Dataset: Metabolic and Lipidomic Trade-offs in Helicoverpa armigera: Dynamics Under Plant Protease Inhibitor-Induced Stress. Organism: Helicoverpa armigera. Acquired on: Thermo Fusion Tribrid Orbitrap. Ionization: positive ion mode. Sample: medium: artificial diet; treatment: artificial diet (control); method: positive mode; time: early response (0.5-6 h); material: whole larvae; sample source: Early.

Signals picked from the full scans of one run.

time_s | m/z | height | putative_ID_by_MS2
745 | 551.504 | 1.4e6 |
745 | 592.567 | 1.3e6 |
745 | 592.530 | 1.1e6 |
747 | 678.567 | 3.6e6 | C41H72O6 [M+NH4]+
747 | 1186.019 | 3.0e6 |
747 | 574.556 | 2.3e6 | C38H72NO2+
747 | 610.577 | 2.3e6 | C38H76NO4+
747 | 580.567 | 1.8e6 | C37H74NO3+
748 | 596.598 | 6.3e7 | C38H78NO3+
748 | 787.627 | 1.6e6 |
750 | 586.541 | 2.9e6 | DG 32:0, C35H68O5 [M+NH4]+
750 | 595.530 | 1.4e6 |
752 | 638.572 | 9.3e7 | DG 36:2, C39H72O5 [M+NH4]+
752 | 612.557 | 4.3e7 | DG 34:1, C37H70O5 [M+NH4]+
752 | 756.591 | 3.6e7 | C43H83NO7P+
752 | 928.760 | 1.9e7 |
752 | 800.617 | 1.6e7 | C45H86NO8P [M+H]+
752 | 617.512 | 8.0e6 | C37H70NaO5+
752 | 732.591 | 4.1e6 | C41H83NO7P+
752 | 339.289 | 3.9e6 | C21H39O3+
752 | 603.535 | 3.0e6 | C39H71O4+
752 | 577.519 | 2.6e6 | C37H69O4+
752 | 770.606 | 2.5e6 |
752 | 778.573 | 2.1e6 |
752 | 313.274 | 1.8e6 |
752 | 621.546 | 1.8e6 |
752 | 688.609 | 1.7e6 |
754 | 643.527 | 1.0e7 |
754 | 622.614 | 3.6e6 | C40H80NO3+
754 | 777.650 | 2.6e6 |
754 | 926.745 | 2.2e6 |
754 | 782.668 | 1.9e6 |
754 | 756.650 | 1.2e6 |
754 | 659.501 | 1.1e6 |
756 | 664.588 | 3.5e6 | DG 38:3, C41H74O5 [M+NH4]+
756 | 612.593 | 1.9e6 |
758 | 758.606 | 1.5e7 |
758 | 789.644 | 1.8e6 |
760 | 628.552 | 2.6e6 | TG 34:0, C37H70O6 [M+NH4]+
760 | 618.582 | 2.4e6 |
760 | 747.639 | 1.9e6 | SM 37:0;O2, C42H87N2O6P [M+H]+
760 | 780.589 | 1.1e6 |
762 | 788.617 | 1.8e8 | C44H86NO8P [M+H]+
762 | 762.602 | 1.1e7 | PC 34:0, C42H84NO8P [M+H]+
762 | 933.716 | 1.9e6 |
762 | 576.572 | 1.1e6 |
763 | 594.582 | 3.5e6 |
765 | 801.648 | 4.3e6 |
767 | 810.599 | 1.1e7 | C44H86NNaO8P+
767 | 772.622 | 5.7e6 | PC O-36:2, C44H86NO7P [M+H]+
767 | 878.587 | 1.4e6 |
769 | 759.638 | 2.8e7 | SM 38:1;O2, C43H87N2O6P [M+H]+
769 | 654.567 | 2.1e6 | C39H72O6 [M+NH4]+
771 | 781.621 | 2.7e6 | C43H87N2O6P [M+Na]+
772 | 771.638 | 1.1e6 | SM 39:2;O2, C44H87N2O6P [M+H]+
774 | 935.732 | 4.1e6 |
774 | 840.648 | 4.1e6 |
774 | 682.635 | 2.0e6 | C42H83NO5 [M+H]+
774 | 696.593 | 1.7e6 |
774 | 934.719 | 1.1e6 |
776 | 814.632 | 3.1e7 | C46H88NO8P [M+H]+
776 | 930.776 | 1.5e7 | C57H104NO8+
776 | 904.761 | 7.3e6 |
776 | 619.528 | 5.0e6 |
776 | 902.745 | 2.4e6 |
776 | 759.611 | 1.7e6 |
776 | 680.583 | 1.4e6 |
776 | 638.608 | 1.3e6 |
776 | 908.735 | 1.0e6 |
778 | 614.572 | 5.9e6 | DG 34:0, C37H72O5 [M+NH4]+
778 | 579.535 | 2.4e6 |
780 | 640.588 | 9.6e6 | DG 36:1, C39H74O5 [M+NH4]+
782 | 932.792 | 1.1e7 | C57H106NO8+
782 | 912.766 | 9.9e6 |
782 | 937.746 | 6.3e6 | C57H102NaO8+
782 | 911.731 | 3.3e6 |
782 | 645.543 | 3.2e6 |
782 | 909.716 | 2.4e6 |
782 | 836.615 | 1.8e6 |
782 | 760.622 | 1.7e6 |
784 | 906.777 | 5.5e6 | C55H104NO8+
784 | 666.604 | 4.0e6 | DG 38:2, C41H76O5 [M+NH4]+
784 | 761.649 | 3.8e6 | SM 38:0;O2, C43H89N2O6P [M+H]+
785 | 803.664 | 3.1e6 |
785 | 671.559 | 1.2e6 | C41H76O5 [M+Na]+
787 | 624.629 | 2.5e7 |
793 | 910.750 | 1.1e7 | C57H100NO7+
793 | 915.705 | 3.9e6 |
793 | 802.633 | 3.3e6 | PC 37:1, C45H88NO8P [M+H]+
793 | 656.583 | 3.3e6 | TG 36:0, C39H74O6 [M+NH4]+
793 | 884.735 | 1.6e6 |
795 | 773.654 | 2.2e6 | SM 39:1;O2, C44H89N2O6P [M+H]+
797 | 647.459 | 3.6e7 |
797 | 682.598 | 1.9e6 | TG 38:1, C41H76O6 [M+NH4]+
797 | 913.746 | 1.4e6 |
801 | 814.671 | 1.8e7 |
801 | 908.792 | 2.8e6 |
801 | 785.654 | 2.3e6 |
801 | 939.761 | 2.3e6 |
801 | 879.747 | 1.1e6 |
803 | 934.807 | 4.7e6 |
803 | 647.559 | 2.9e6 |
803 | 872.735 | 1.5e6 |
803 | 834.719 | 1.2e6 |
803 | 607.566 | 1.2e6 |
804 | 642.604 | 3.4e6 | DG 36:0, C39H76O5 [M+NH4]+
806 | 860.734 | 7.6e6 |
806 | 865.690 | 1.8e6 |
806 | 668.620 | 1.1e6 | DG 38:1, C41H78O5 [M+NH4]+
808 | 891.706 | 3.5e6 |
810 | 912.766 | 1.2e8 |
810 | 917.720 | 2.5e7 |
810 | 886.750 | 1.9e7 |
810 | 939.778 | 4.7e6 |
810 | 933.695 | 1.8e6 |
814 | 699.596 | 1.3e6 |
816 | 874.750 | 3.7e6 |
816 | 684.614 | 2.5e6 | TG 38:0, C41H78O6 [M+NH4]+
816 | 896.742 | 1.2e6 |
817 | 900.766 | 1.1e6 |
819 | 710.630 | 1.2e6 | TG 40:1, C43H80O6 [M+NH4]+
821 | 787.670 | 2.1e6 |
821 | 867.706 | 2.1e6 |
823 | 862.750 | 9.9e6 |
823 | 816.648 | 6.1e6 | PC 38:1, C46H90NO8P [M+H]+
823 | 836.735 | 2.0e6 | C51H98NO7+
825 | 884.736 | 1.1e6 |
827 | 914.782 | 1.7e8 |
827 | 888.766 | 1.2e8 | C55H102NO7+
827 | 919.736 | 2.0e7 |
827 | 893.721 | 1.5e7 |
827 | 871.739 | 1.1e6 |
827 | 872.743 | 1.0e6 |
828 | 941.793 | 4.5e6 |
828 | 935.710 | 1.2e6 |
832 | 812.656 | 3.8e7 |
832 | 795.629 | 2.6e6 |
832 | 892.740 | 2.2e6 | C57H98NO6+
832 | 800.654 | 1.6e6 |
832 | 839.667 | 1.1e6 |
834 | 876.766 | 3.7e6 |
834 | 817.612 | 2.1e6 |
836 | 902.782 | 3.1e6 |
836 | 712.646 | 1.8e6 | TG 40:0, C43H82O6 [M+NH4]+
836 | 838.751 | 1.4e6 |
838 | 764.677 | 2.0e6 |
838 | 738.662 | 1.2e6 |
842 | 816.708 | 1.2e7 |
842 | 842.664 | 3.9e6 | PC 40:2, C48H92NO8P [M+H]+
842 | 790.692 | 2.7e6 | TG 46:3, C49H88O6 [M+NH4]+
842 | 772.650 | 1.1e6 |
843 | 916.797 | 1.5e8 |
843 | 890.782 | 1.4e8 | C55H104NO7+
843 | 864.766 | 1.8e7 |
843 | 921.751 | 1.6e7 |
843 | 842.724 | 1.3e7 |
843 | 895.736 | 1.3e7 |
843 | 943.809 | 4.7e6 |
843 | 869.722 | 1.5e6 |
843 | 860.736 | 1.2e6 |
843 | 854.725 | 1.2e6 | TG 51:6, C54H92O6 [M+NH4]+
843 | 920.811 | 1.2e6 |
843 | 894.796 | 1.1e6 |
847 | 868.740 | 2.2e7 | TG 52:6, C55H94O6 [M+NH4]+
847 | 942.814 | 2.4e6 |
847 | 873.695 | 1.6e6 |
849 | 894.755 | 5.6e7 |
849 | 899.711 | 3.8e6 |
849 | 778.693 | 2.0e6 | TG 45:2, C48H88O6 [M+NH4]+
849 | 878.782 | 1.9e6 |
850 | 830.724 | 8.9e6 | TG 49:4, C52H92O6 [M+NH4]+
852 | 804.709 | 3.1e6 | TG 47:3, C50H90O6 [M+NH4]+
852 | 904.798 | 2.9e6 |
854 | 882.756 | 8.1e6 | TG 53:6, C56H96O6 [M+NH4]+
854 | 923.766 | 4.7e6 |
854 | 898.755 | 3.1e6 |
854 | 861.696 | 2.0e6 |
854 | 740.677 | 1.7e6 |
856 | 892.797 | 4.7e7 |
856 | 856.740 | 2.6e7 | TG 51:5, C54H94O6 [M+NH4]+
856 | 792.709 | 2.0e7 |
856 | 866.782 | 6.8e6 | C53H104NO7+
856 | 766.693 | 3.0e6 | TG 44:1, C47H88O6 [M+NH4]+
856 | 823.680 | 1.4e6 |
858 | 818.724 | 2.6e7 |
858 | 849.695 | 5.3e6 |
858 | 875.711 | 2.4e6 |
859 | 844.740 | 1.8e8 | TG 50:4, C53H94O6 [M+NH4]+
859 | 918.812 | 5.0e7 | C57H104O7 [M+NH4]+
861 | 896.771 | 1.0e9 | TG 54:6, C57H98O6 [M+NH4]+
861 | 870.755 | 1.2e8 |
861 | 901.726 | 1.4e7 |
861 | 599.504 | 2.3e6 |
861 | 224.191 | 2.0e6 |
861 | 880.748 | 1.6e6 |
861 | 224.195 | 1.3e6 |
861 | 224.442 | 1.2e6 |
863 | 880.719 | 1.8e6 |
863 | 896.839 | 1.7e6 |
863 | 901.784 | 1.1e6 |
